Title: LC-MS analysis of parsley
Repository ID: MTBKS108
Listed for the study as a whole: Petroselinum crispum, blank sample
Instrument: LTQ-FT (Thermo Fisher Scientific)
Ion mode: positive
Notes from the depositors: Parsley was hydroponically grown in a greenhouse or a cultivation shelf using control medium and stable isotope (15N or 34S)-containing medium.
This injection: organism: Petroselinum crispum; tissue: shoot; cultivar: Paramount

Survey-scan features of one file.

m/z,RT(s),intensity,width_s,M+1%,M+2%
387.1445,1240,6.6e4,7,-,-
155.5411,1240,4.5e4,11,-,-
638.2133,1240,4.0e4,7,21,-
670.0979,1240,3.3e4,7,-,-
419.1682,1240,2.4e4,17,-,-
387.1046,1257,9.9e4,20,18,-
210.0603,1257,2.9e4,10,-,-
222.0607,1259,4.3e4,18,12,-
210.0607,1266,5.7e4,12,9,-
375.1048,1268,4.7e4,20,16,-
183.0859,1276,2.9e4,98,-,-
479.1881,1278,3.3e4,21,24,-
314.1442,1280,3.0e4,19,11,-
183.0856,1282,2.5e4,8,-,-
183.0861,1288,2.5e4,76,-,-
333.1306,1307,7.2e4,25,16,-
256.1389,1315,2.5e4,22,12,-
183.0862,1348,2.6e4,37,-,-
310.0740,1398,3.1e4,25,6,-
307.0787,1406,3.3e4,29,-,-
183.0861,1417,2.5e4,99,-,-
581.6088,1465,3.1e4,12,-,-
497.2715,1469,3.5e4,27,19,-
613.9234,1469,2.8e4,16,-,-
385.2193,1471,4.9e4,14,16,-
650.0372,1471,3.6e4,25,-,-
526.2249,1471,3.5e4,18,-,-
581.6165,1471,3.4e4,20,-,-
736.7029,1471,2.5e4,30,-,-
369.1517,1471,2.4e4,18,-,-
480.4676,1471,2.4e4,27,-,-
581.6261,1473,2.8e4,12,-,-
526.2375,1473,2.6e4,8,-,-
650.0528,1473,2.6e4,10,-,-
581.5969,1475,2.4e4,12,-,-
383.2037,1477,7.9e4,14,20,-
445.2403,1477,2.5e4,22,22,-
351.1047,1483,2.9e4,12,-,-
183.0775,1493,4.7e4,8,-,-
183.0781,1498,1.1e5,14,11,-
183.0776,1498,9.9e4,12,12,-
547.2509,1498,6.0e4,18,24,-
435.1985,1498,2.7e4,16,21,28
495.2195,1501,2.6e4,16,19,-
581.6489,1501,2.5e4,16,-,-
351.1048,1503,6.3e4,48,13,7
256.1389,1503,2.9e4,16,15,-
573.1938,1503,2.8e4,18,37,-
581.6197,1519,2.6e4,22,-,-
526.2272,1519,2.4e4,28,-,-
581.6371,1521,2.5e4,35,-,-
526.2358,1521,2.4e4,14,-,-
581.6294,1523,2.6e4,22,-,-
445.2403,1525,6.5e4,20,21,-
526.2155,1525,3.3e4,14,-,-
581.6071,1525,3.2e4,20,-,-
613.9174,1525,2.7e4,18,-,-
497.2716,1531,2.7e4,28,28,-
543.1117,1535,1.2e5,81,18,3
542.1147,1535,2.7e4,85,-,-
382.2067,1537,3.3e4,10,-,-
485.0933,1541,3.0e4,61,20,-
649.2175,1543,4.9e4,12,22,-
666.2443,1543,3.9e4,10,27,-
351.1048,1543,3.8e4,18,-,-
270.1545,1549,2.5e4,23,-,-
330.1756,1551,3.1e4,31,15,-
183.0859,1551,2.5e4,73,12,-
358.2068,1554,6.8e4,37,20,-
358.1704,1558,6.0e4,10,11,-
680.2232,1560,5.0e4,13,26,7
663.1970,1560,2.9e4,13,27,-
394.1704,1566,4.6e4,50,19,-
297.2084,1570,9.8e4,12,16,-
385.1386,1587,3.8e4,13,19,14
183.0863,1587,2.6e4,44,-,-
423.1081,1592,3.4e4,10,-,-
351.1048,1594,1.2e5,14,11,8
335.1309,1594,3.0e4,14,14,-
358.2068,1596,9.0e4,14,15,-
330.1755,1596,8.8e4,12,14,-
313.1490,1596,2.8e4,12,15,18
268.1389,1600,2.4e4,53,-,-
282.1545,1602,4.1e4,27,-,-
408.1497,1608,2.6e4,15,-,-
485.0934,1612,4.7e4,13,17,10
542.1149,1623,6.8e4,13,-,-
314.1443,1623,4.9e4,40,13,-
394.1705,1627,7.6e4,13,15,-
282.1546,1648,3.1e4,37,16,-
239.0582,1652,3.8e4,8,13,-
239.0583,1662,7.3e4,16,11,-
603.2322,1662,2.7e4,22,30,-
351.0871,1664,1.0e5,17,11,4
665.1775,1666,2.4e4,18,26,-
414.1966,1669,5.0e4,20,16,-
382.2068,1670,1.3e5,55,-,-
328.1963,1676,1.2e5,47,13,-
321.0944,1676,8.5e4,20,14,6
582.2962,1676,2.4e4,14,29,-
603.2253,1678,4.0e4,12,24,-
351.0872,1680,8.5e4,16,11,-
449.2145,1680,3.3e4,30,21,-
183.0863,1682,2.4e4,28,-,-
427.1262,1686,7.2e4,14,19,-
445.1367,1686,3.9e4,12,18,-
282.1545,1690,3.2e4,16,12,-
267.1436,1692,2.9e4,14,-,-
363.1646,1707,8.3e4,15,18,-
380.1912,1707,4.0e4,12,16,4
282.1546,1709,2.9e4,19,-,-
414.1966,1709,2.7e4,13,14,-
394.1706,1711,3.4e4,17,14,-
466.1915,1721,9.4e4,12,18,-
407.9982,1721,3.9e4,13,-,-
536.1180,1721,2.7e4,13,-,-
526.2130,1721,2.4e4,21,-,-
357.1752,1723,3.8e4,11,13,-
615.2407,1723,2.4e4,12,26,-
432.2071,1727,6.4e4,13,14,-
379.1572,1727,4.1e4,15,25,-
512.2333,1732,3.8e4,12,24,-
363.1645,1732,2.4e4,12,-,-
354.2119,1735,4.6e4,12,16,-
409.1103,1741,2.5e4,13,11,-
372.1861,1743,7.0e4,15,15,-
521.2354,1743,2.5e4,10,-,-
457.1911,1747,3.5e4,31,26,10
399.1858,1747,3.4e4,36,-,-
342.2119,1751,2.6e4,17,14,-
320.1337,1753,3.3e4,17,12,-
364.1962,1757,2.9e4,14,24,-
513.2454,1757,2.7e4,12,-,-
601.2100,1760,4.8e4,12,25,-
580.2805,1760,2.7e4,12,24,-
167.0827,1763,3.1e4,10,-,-
334.1493,1767,4.4e4,22,-,-
167.0827,1774,4.6e4,10,-,-
531.2561,1778,6.4e4,20,26,-
526.2318,1780,3.0e4,12,-,-
581.6244,1780,2.8e4,16,-,-
650.0407,1780,2.5e4,24,-,-
167.0827,1784,9.5e4,18,9,-
595.2719,1784,5.4e4,16,28,-
335.1099,1784,4.8e4,29,16,-
777.1572,1784,4.5e4,39,29,13
577.2252,1784,4.1e4,12,30,-
617.2561,1784,3.8e4,12,28,-
527.2250,1784,3.2e4,18,32,15
380.1911,1784,2.6e4,33,18,-
461.1780,1784,2.5e4,14,18,-
167.0833,1786,7.1e4,14,12,-
663.2981,1786,3.7e4,18,33,-
549.2434,1788,2.7e4,20,34,-
521.2355,1788,2.4e4,12,-,-
526.2164,1790,2.8e4,37,-,-
581.6064,1790,2.7e4,37,-,-
519.2196,1790,2.4e4,20,25,-
334.1493,1792,6.7e4,14,10,-
383.1675,1792,4.3e4,31,17,-
342.2119,1798,4.0e4,10,21,-
314.1807,1800,1.3e5,16,10,-
297.1542,1800,3.0e4,31,-,-
372.1861,1806,4.0e4,14,16,-
286.1315,1806,3.3e4,17,11,-
325.1310,1808,2.9e4,15,9,-
503.1919,1808,2.7e4,23,23,-
532.2233,1815,4.3e4,29,31,-
370.1705,1817,5.4e4,35,14,-
372.2225,1825,7.0e4,14,-,-
580.2264,1827,2.4e4,24,21,-
545.1894,1827,2.4e4,26,32,-
446.2229,1829,2.6e4,26,19,-
746.3800,1833,4.0e4,12,31,-
403.1363,1833,3.1e4,18,21,-
418.1737,1835,4.7e4,24,11,-
401.1472,1837,3.9e4,14,-,-
365.1206,1839,7.9e4,36,14,-
372.2226,1841,1.0e5,28,17,-
327.1647,1842,5.9e4,14,17,5
401.2015,1845,8.4e4,24,15,-
423.1835,1845,7.2e4,28,17,-
497.2225,1845,6.4e4,26,-,-
514.2490,1847,5.1e4,14,21,-
482.2230,1847,4.8e4,14,21,-
221.1149,1847,4.5e4,16,9,-
221.1150,1853,6.4e4,16,10,-
450.1604,1853,4.8e4,28,17,-
370.1706,1853,3.8e4,37,19,-
347.1698,1853,3.8e4,16,19,-
882.2869,1853,2.6e4,12,31,-
478.2491,1855,2.6e4,16,21,-
476.2334,1859,7.5e4,12,19,4
746.2345,1859,4.3e4,29,30,9
497.1627,1859,4.1e4,12,20,-
504.2648,1859,3.6e4,12,25,-
310.1858,1865,2.4e4,23,13,-
309.1721,1869,2.4e4,15,17,-
468.2072,1871,2.8e4,29,21,-
492.2648,1874,3.4e4,21,27,-
368.2276,1876,5.7e4,17,15,-
364.1599,1882,5.5e4,17,18,-
506.1865,1886,5.5e4,29,25,-
430.2280,1890,3.0e4,17,20,-
413.2013,1892,6.9e4,17,17,-
495.1897,1894,5.1e4,31,8,-
339.0920,1897,3.2e4,27,-,-
547.2182,1899,5.0e4,27,-,-
314.1807,1903,4.2e4,19,12,-
342.2120,1905,3.9e4,17,14,-
505.2043,1909,2.4e4,13,22,-
689.2621,1922,3.1e4,19,29,-
668.3331,1924,5.6e4,19,24,6
480.1708,1928,5.1e4,31,-,-
466.1552,1928,5.0e4,16,24,-
339.2012,1932,2.8e4,18,18,-
413.2015,1934,2.4e4,18,-,-
625.1924,1938,5.4e4,18,25,-
323.1700,1938,3.8e4,16,22,-
369.1575,1940,5.0e4,14,15,-
231.1268,1940,4.7e4,14,-,-
414.1968,1942,2.6e4,21,21,-
467.2098,1944,6.4e4,23,19,-
624.2528,1944,3.5e4,21,20,-
154.0869,1944,3.0e4,12,-,-
382.2072,1944,2.5e4,19,14,-
231.1275,1946,5.7e4,10,-,-
462.2455,1946,4.2e4,23,8,8
366.2120,1948,5.9e4,18,-,-
548.1641,1948,4.1e4,24,-,-
496.2386,1952,4.2e4,20,23,6
411.1344,1955,1.0e5,24,15,4
477.1237,1955,2.5e4,28,23,-
384.1862,1960,1.2e5,16,16,-
386.1655,1962,2.8e4,30,-,-
486.2022,1962,2.4e4,24,-,-
487.1991,1966,9.2e4,24,22,-
468.2074,1968,7.7e4,32,26,-
581.6258,1968,2.4e4,8,-,-
433.1703,1968,2.3e4,29,26,31
194.1085,1970,4.7e4,17,-,-
371.1911,1974,1.1e5,17,15,-
393.1730,1974,1.1e5,19,15,-
389.2150,1974,2.5e4,13,-,-
129.4074,1974,2.4e4,10,-,-
693.3326,1977,1.1e5,13,39,7
347.1699,1977,1.1e5,19,15,-
710.3594,1977,9.1e4,16,36,-
498.2545,1977,3.5e4,16,23,-
611.1606,1979,6.9e4,18,31,6
182.0982,1979,2.4e4,14,-,-
724.3019,1981,4.9e4,16,34,-
385.1258,1981,3.9e4,21,-,-
715.3149,1981,2.5e4,18,36,-
182.0979,1981,2.4e4,21,-,-
525.2178,1983,4.0e4,23,50,8
591.2445,1985,3.5e4,20,23,-
536.2910,1987,2.7e4,18,23,-
738.2450,1987,2.4e4,12,42,-
291.0839,1989,3.5e4,22,14,-
253.1281,1989,2.5e4,24,11,-
270.1546,1991,8.3e4,24,11,-
520.1658,1993,5.0e4,27,28,-
355.1151,1993,2.8e4,16,14,-
298.1859,1995,7.2e4,25,12,-
419.1236,2001,8.9e4,21,15,-
339.0920,2001,4.8e4,13,-,-
471.2069,2001,3.3e4,21,22,-
498.2180,2006,2.7e4,24,20,-
378.1755,2006,2.7e4,9,14,-
309.1625,2008,4.2e4,13,14,-
339.0920,2010,5.2e4,13,13,-
866.3488,2010,2.7e4,20,32,-
498.2542,2012,4.5e4,18,17,-
299.1749,2012,3.5e4,16,17,-
525.2176,2012,3.0e4,20,-,-
542.2441,2012,2.4e4,23,24,-
481.1913,2014,4.2e4,24,20,-
438.1967,2014,3.4e4,23,18,-
505.1810,2014,3.2e4,17,-,-
386.2018,2017,5.1e4,15,16,-
396.1863,2023,3.4e4,20,17,-
361.1492,2023,2.8e4,18,21,-
379.1596,2023,2.4e4,14,19,-
366.2121,2026,7.0e4,18,17,-
462.2544,2035,9.8e4,24,22,-
511.2360,2035,5.3e4,19,20,-
253.1399,2035,4.5e4,16,-,-
168.7628,2035,2.7e4,17,17,-
668.2791,2035,2.4e4,16,21,-
483.1839,2041,3.9e4,26,23,-
882.3604,2043,9.0e4,14,39,10
774.3751,2043,3.9e4,12,37,-
380.1914,2043,3.6e4,35,18,-
471.1262,2043,3.6e4,25,24,8
433.1703,2043,3.1e4,25,19,-
225.0980,2043,2.5e4,13,-,-
279.1980,2045,2.6e4,12,17,-
318.1546,2047,6.3e4,18,11,-
639.2542,2049,1.0e5,14,27,9
531.2695,2051,3.6e4,14,24,-
507.2119,2053,4.9e4,14,30,-
635.2707,2053,4.2e4,20,23,16
293.1547,2053,2.7e4,16,-,-
476.2518,2055,1.3e5,20,16,-
555.2695,2055,2.9e4,22,30,-
413.1835,2059,1.2e5,16,17,4
773.2129,2059,5.0e4,14,33,-
557.2487,2059,3.1e4,16,31,-
639.2179,2061,5.4e4,18,31,-
553.2540,2061,2.4e4,22,32,-
569.2489,2063,6.6e4,14,25,-
183.0863,2063,2.4e4,18,-,-
587.2593,2065,6.2e4,12,35,-
557.2852,2065,5.1e4,12,25,-
625.2023,2065,2.8e4,14,25,-
591.2000,2065,2.4e4,16,25,-
689.3273,2067,1.1e5,14,33,-
595.1918,2067,2.5e4,14,24,-
581.6249,2067,2.5e4,12,-,-
656.2680,2067,2.4e4,14,-,-
483.2435,2069,1.1e5,14,25,-
398.2020,2069,4.4e4,14,17,-
580.3174,2069,3.9e4,18,27,-
453.1711,2069,3.4e4,8,-,-
819.2603,2069,3.0e4,14,50,-
207.0913,2071,5.7e4,10,-,-
500.2703,2071,2.6e4,16,21,-
415.1598,2073,9.0e4,21,19,-
489.1369,2073,5.5e4,17,20,-
450.1606,2073,2.7e4,27,23,-
581.6113,2073,2.4e4,10,-,-
433.1704,2075,4.8e4,21,17,-
918.3813,2075,3.0e4,13,38,-
546.2757,2075,2.5e4,15,23,-
529.2492,2077,7.8e4,15,22,-
144.0830,2077,3.1e4,9,-,-
253.1646,2079,4.4e4,25,-,-
498.2183,2079,3.3e4,15,21,-
339.0920,2080,4.5e4,5,-,-
526.2489,2080,2.9e4,9,-,-
437.1993,2082,1.0e5,19,17,-
914.3515,2082,2.4e4,11,45,-
216.1216,2086,1.0e5,17,-,-
253.1646,2086,8.3e4,11,15,-
144.0831,2086,6.8e4,13,-,-
216.1236,2086,4.6e4,17,22,-
1076.3468,2086,3.7e4,15,45,21
581.6026,2088,3.1e4,8,-,-
526.2167,2088,2.8e4,17,-,-
374.2385,2090,6.8e4,16,15,-
300.2017,2090,5.3e4,15,-,-
496.2027,2090,4.3e4,19,20,-
558.2396,2090,2.6e4,19,-,-
464.1674,2094,4.1e4,25,-,-
581.6138,2094,2.8e4,20,-,-
526.2242,2094,2.6e4,21,-,-
538.1769,2094,2.5e4,26,37,-
506.1870,2096,6.5e4,24,20,-
485.1058,2096,5.1e4,24,21,9
447.1498,2096,3.8e4,24,29,-
154.7276,2096,3.0e4,14,-,-
183.0863,2096,2.7e4,18,-,-
454.2283,2098,1.2e5,16,20,-
321.0817,2098,4.7e4,24,-,-
232.0877,2098,4.6e4,22,-,-
832.3447,2098,4.0e4,20,38,11
785.2355,2098,3.6e4,18,29,-
900.3718,2098,2.8e4,18,-,-
485.2382,2100,3.3e4,14,25,-
812.3552,2104,7.7e4,12,42,-
507.2074,2104,4.4e4,16,19,-
394.2436,2104,3.9e4,10,-,-
526.2363,2104,2.5e4,33,-,-
610.3283,2104,2.4e4,16,27,-
704.2975,2106,3.6e4,16,26,-
387.1415,2106,2.8e4,16,-,-
581.6260,2106,2.6e4,14,-,-
650.0503,2106,2.3e4,20,-,-
803.2242,2108,8.9e4,12,35,11
433.1704,2108,8.1e4,22,22,-
714.3908,2108,6.9e4,12,38,-
661.3434,2108,5.4e4,12,31,-
679.3539,2108,4.7e4,12,30,-
331.1752,2108,3.3e4,10,15,-
183.1058,2108,2.5e4,12,35,-
483.2074,2110,4.8e4,19,32,-
650.0310,2110,2.4e4,17,-,-
415.1598,2112,4.6e4,19,-,-
522.2184,2112,3.1e4,22,24,-
526.2206,2112,2.5e4,8,-,-
578.3382,2113,1.1e5,13,26,6
512.2701,2113,4.6e4,13,28,-
436.1813,2113,3.5e4,15,26,-
495.2435,2113,2.7e4,15,28,-
533.2803,2115,9.0e4,15,19,-
581.6161,2117,2.8e4,25,-,-
297.1543,2121,5.4e4,16,19,-
342.2121,2123,9.7e4,22,13,-
335.1101,2123,7.9e4,20,10,10
